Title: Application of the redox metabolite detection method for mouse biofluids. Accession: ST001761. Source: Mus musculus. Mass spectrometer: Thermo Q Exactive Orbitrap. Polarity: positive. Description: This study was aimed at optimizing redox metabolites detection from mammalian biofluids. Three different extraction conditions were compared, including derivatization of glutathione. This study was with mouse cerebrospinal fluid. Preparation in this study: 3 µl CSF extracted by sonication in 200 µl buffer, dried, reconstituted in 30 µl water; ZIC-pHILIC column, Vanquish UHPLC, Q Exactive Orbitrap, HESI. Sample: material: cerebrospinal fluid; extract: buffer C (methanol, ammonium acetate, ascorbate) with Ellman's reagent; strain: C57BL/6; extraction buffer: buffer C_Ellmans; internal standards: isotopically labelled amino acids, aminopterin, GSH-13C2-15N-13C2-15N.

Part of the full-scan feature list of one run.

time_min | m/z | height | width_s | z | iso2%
18.23 | 114.091 | 4.8e5 | 14 | - | -
18.26 | 74.096 | 5.9e6 | 14 | - | -
18.26 | 113.107 | 4.8e5 | 258 | - | -
18.28 | 374.903 | 1.4e5 | 223 | - | -
18.36 | 102.128 | 2.0e5 | 87 | - | -
18.43 | 135.101 | 3.7e5 | 15 | - | -
18.46 | 74.096 | 5.0e6 | 21 | - | -
18.46 | 139.123 | 7.9e5 | 11 | - | -
18.51 | 74.096 | 4.4e6 | 14 | - | -
18.68 | 139.123 | 8.4e5 | 12 | - | -
18.68 | 128.953 | 8.0e5 | 101 | - | -
18.68 | 194.084 | 1.7e5 | 291 | - | -
18.76 | 114.091 | 5.1e5 | 24 | - | -
18.81 | 139.123 | 8.4e5 | 6 | - | -
18.81 | 296.926 | 1.6e5 | 122 | - | -
19.01 | 74.096 | 4.7e6 | 17 | - | -
19.01 | 139.123 | 8.5e5 | 24 | - | -
19.06 | 128.953 | 3.2e6 | 11 | - | -
19.06 | 202.921 | 1.9e5 | 62 | - | -
19.21 | 128.953 | 8.9e6 | 9 | - | -
19.26 | 74.096 | 4.7e6 | 30 | - | -
19.29 | 135.101 | 4.0e5 | 18 | - | -
19.39 | 128.948 | 2.0e5 | 12 | - | -
19.54 | 74.096 | 3.8e6 | 11 | - | -
19.54 | 128.957 | 1.9e5 | 35 | - | -
19.56 | 128.960 | 1.5e5 | 23 | - | -
19.56 | 826.738 | 1.5e5 | 48 | - | -
19.59 | 636.792 | 3.7e5 | 47 | - | -
19.59 | 128.948 | 3.5e5 | 18 | - | -
19.59 | 234.077 | 3.2e5 | 59 | 1 | -
19.59 | 698.764 | 1.6e5 | 47 | - | -
19.62 | 296.917 | 6.4e5 | 32 | - | -
19.62 | 129.957 | 5.0e5 | 36 | - | -
19.62 | 570.846 | 2.7e5 | 38 | - | -
19.64 | 402.882 | 7.1e5 | 35 | 1 | -
19.64 | 128.958 | 3.4e5 | 32 | - | -
19.64 | 486.864 | 2.8e5 | 35 | - | -
19.67 | 318.899 | 1.1e6 | 33 | - | -
19.67 | 208.938 | 1.1e6 | 30 | - | -
19.67 | 464.882 | 2.9e5 | 30 | - | -
19.67 | 720.774 | 2.5e5 | 45 | - | -
19.67 | 541.819 | 2.0e5 | 47 | - | -
19.67 | 782.774 | 1.9e5 | 48 | - | -
19.67 | 738.811 | 1.7e5 | 30 | - | -
19.67 | 632.846 | 1.5e5 | 35 | - | -
19.67 | 526.883 | 1.5e5 | 29 | - | -
19.69 | 128.953 | 4.8e7 | 35 | - | -
19.69 | 234.917 | 1.0e7 | 32 | 1 | 1
19.69 | 274.910 | 7.7e6 | 33 | 1 | 1
19.69 | 168.946 | 4.7e6 | 35 | - | -
19.69 | 424.864 | 6.8e5 | 35 | - | -
19.69 | 658.774 | 4.8e5 | 47 | 1 | -
19.69 | 358.892 | 3.7e5 | 41 | - | -
19.69 | 420.866 | 2.3e5 | 36 | - | -
19.69 | 804.757 | 1.8e5 | 48 | - | -
19.69 | 380.899 | 1.5e5 | 32 | - | -
19.69 | 398.884 | 1.4e5 | 41 | - | -
19.72 | 340.881 | 3.6e6 | 33 | 1 | -
19.72 | 380.874 | 2.2e6 | 35 | 1 | 3
19.72 | 446.845 | 1.7e6 | 36 | 1 | -
19.72 | 486.838 | 1.0e6 | 36 | 1 | 5
19.72 | 552.810 | 9.9e5 | 47 | 1 | 4
19.72 | 252.928 | 6.8e5 | 32 | 1 | -
19.72 | 314.902 | 5.4e5 | 33 | - | -
19.72 | 530.828 | 4.3e5 | 39 | 1 | -
19.72 | 130.958 | 3.2e5 | 35 | - | -
19.72 | 354.895 | 2.3e5 | 35 | - | -
19.72 | 212.032 | 2.2e5 | 44 | - | -
19.72 | 764.737 | 2.1e5 | 48 | - | -
19.72 | 180.964 | 1.8e5 | 68 | - | -
19.72 | 157.083 | 1.5e5 | 39 | - | -
19.74 | 135.101 | 4.8e5 | 45 | - | -
19.74 | 592.802 | 4.1e5 | 45 | 1 | -
19.74 | 508.846 | 3.9e5 | 33 | 1 | -
19.74 | 614.810 | 3.8e5 | 45 | - | -
19.74 | 592.828 | 3.3e5 | 42 | - | -
19.74 | 698.791 | 2.4e5 | 47 | - | -
19.74 | 676.810 | 2.4e5 | 47 | - | -
19.74 | 654.828 | 2.2e5 | 42 | - | -
19.74 | 548.865 | 1.5e5 | 26 | - | -
19.77 | 114.091 | 5.9e5 | 71 | - | -
19.84 | 140.971 | 2.1e5 | 72 | - | -
19.87 | 605.792 | 1.7e5 | 47 | - | -
20.12 | 139.123 | 7.3e5 | 77 | - | -
20.17 | 250.891 | 4.0e5 | 20 | - | -
20.17 | 356.855 | 2.1e5 | 14 | - | -
20.17 | 396.848 | 1.9e5 | 14 | - | -
20.19 | 144.927 | 1.4e6 | 11 | - | -
20.19 | 290.884 | 3.5e5 | 17 | - | -
20.24 | 184.920 | 2.2e5 | 21 | - | -
20.29 | 306.858 | 2.3e5 | 17 | - | -
20.32 | 114.091 | 4.8e5 | 32 | - | -
20.32 | 266.865 | 2.6e5 | 35 | - | -
20.39 | 322.831 | 1.5e5 | 32 | - | -
20.42 | 135.102 | 3.6e5 | 33 | - | -
20.42 | 200.894 | 1.5e5 | 38 | - | -
20.44 | 74.096 | 4.1e6 | 6 | - | -
20.52 | 160.901 | 1.3e6 | 20 | 1 | 15
20.54 | 176.875 | 6.4e5 | 26 | - | -
20.54 | 282.839 | 2.4e5 | 30 | - | -
20.54 | 298.813 | 1.3e5 | 23 | - | -
20.60 | 94.930 | 1.6e5 | 33 | - | -
20.65 | 74.096 | 4.1e6 | 24 | 1 | -
20.65 | 160.901 | 1.2e6 | 18 | - | -
20.65 | 178.873 | 1.4e5 | 24 | - | -
20.82 | 139.123 | 7.5e5 | 12 | - | -
20.92 | 74.096 | 4.3e6 | 9 | 1 | -
